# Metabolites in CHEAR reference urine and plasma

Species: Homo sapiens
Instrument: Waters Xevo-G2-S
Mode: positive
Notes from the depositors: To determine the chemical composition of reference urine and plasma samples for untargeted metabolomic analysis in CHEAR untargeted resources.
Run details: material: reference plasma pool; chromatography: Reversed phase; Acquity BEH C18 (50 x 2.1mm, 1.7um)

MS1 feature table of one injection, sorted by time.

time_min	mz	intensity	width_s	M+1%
6.77	124.048	1.1e2	6	-
6.79	279.517	2.4e2	14	-
6.79	337.175	2.3e2	12	-
6.79	221.009	1.6e2	7	-
6.80	219.047	2.6e2	11	-
6.80	124.089	1.4e2	7	-
6.82	337.784	3.8e2	7	-
6.82	194.110	2.1e2	12	-
6.82	653.210	1.8e2	7	-
6.82	277.198	1.5e2	7	-
6.82	418.296	7.7e1	7	-
6.84	304.238	3.2e2	4	-
6.84	616.174	2.2e2	10	-
6.86	279.245	2.2e2	18	-
6.86	366.151	1.8e2	7	-
6.86	281.114	1.5e2	7	-
6.86	233.078	1.1e2	11	-
6.86	337.018	1.0e2	7	-
6.87	258.121	2.5e2	6	-
6.87	224.133	2.0e2	5	-
6.87	280.133	1.7e2	5	-
6.87	110.073	1.2e2	6	-
6.89	303.107	3.0e2	7	-
6.89	616.164	2.7e2	6	-
6.89	258.097	1.4e2	10	-
6.89	651.547	1.0e2	4	-
6.91	171.148	2.2e2	18	-
6.91	315.351	2.0e2	9	-
6.91	194.131	1.5e2	5	-
6.91	178.127	1.1e2	9	-
6.93	337.038	2.5e2	10	-
6.93	360.182	2.0e2	8	-
6.93	161.084	1.1e2	8	-
6.96	267.185	3.7e2	8	-
6.96	221.020	3.1e2	20	-
6.96	333.166	2.0e2	12	-
6.98	285.436	3.6e2	5	-
6.98	279.052	3.3e2	8	-
6.98	144.076	1.9e2	10	-
6.99	301.060	3.0e2	7	-
6.99	616.223	2.4e2	13	-
6.99	152.059	1.9e2	18	-
6.99	398.005	1.8e2	5	-
6.99	139.994	1.7e2	10	-
6.99	303.140	1.3e2	6	-
7.01	680.212	2.2e2	7	-
7.01	338.349	1.6e2	6	-
7.03	219.069	3.3e2	7	-
7.03	681.256	2.9e2	7	-
7.03	398.028	2.7e2	5	-
7.03	361.181	2.5e2	12	-
7.03	570.354	1.4e2	5	-
7.04	412.293	3.7e2	7	-
7.06	286.231	3.4e2	7	-
7.06	645.231	2.1e2	6	-
7.06	707.499	1.7e2	4	-
7.08	75.010	2.7e2	8	-
7.08	150.076	2.5e2	5	-
7.08	116.039	2.5e2	11	-
7.09	91.059	3.7e2	8	-
7.09	282.191	1.0e2	5	-
7.11	644.187	3.4e2	9	-
7.11	519.301	2.4e2	10	-
7.11	163.113	2.3e2	6	-
7.11	383.090	2.2e2	8	-
7.11	344.183	2.1e2	14	-
7.13	281.085	1.8e2	9	-
7.15	519.281	3.3e2	7	-
7.15	644.269	3.1e2	10	-
7.15	361.188	1.9e2	13	-
7.15	151.065	1.6e2	14	-
7.15	388.219	1.4e2	9	-
7.17	279.046	2.1e2	8	-
7.18	680.296	2.9e2	9	-
7.18	303.108	2.6e2	7	-
7.20	337.273	3.3e2	8	-
7.20	160.100	3.1e2	8	-
7.20	615.159	2.4e2	7	-
7.20	338.066	2.3e2	9	-
7.20	339.141	1.8e2	9	-
7.22	257.315	2.9e2	8	-
7.22	366.087	2.5e2	7	-
7.23	360.069	3.4e2	9	-
7.23	344.147	3.1e2	7	-
7.23	194.108	2.0e2	10	-
7.23	309.075	1.6e2	20	-
7.25	644.263	3.1e2	18	-
7.25	354.097	1.6e2	9	-
7.27	382.109	2.5e2	7	-
7.27	280.299	2.4e2	12	-
7.27	118.199	1.3e2	7	-
7.29	194.122	3.4e2	20	-
7.29	144.983	2.3e2	14	-
7.29	365.066	2.3e2	10	-
7.29	284.233	1.6e2	4	-
7.30	301.058	3.1e2	16	-
7.30	652.198	2.2e2	25	-
7.30	444.331	1.9e2	8	-
7.30	161.091	1.9e2	14	-
7.32	221.020	3.4e2	10	-
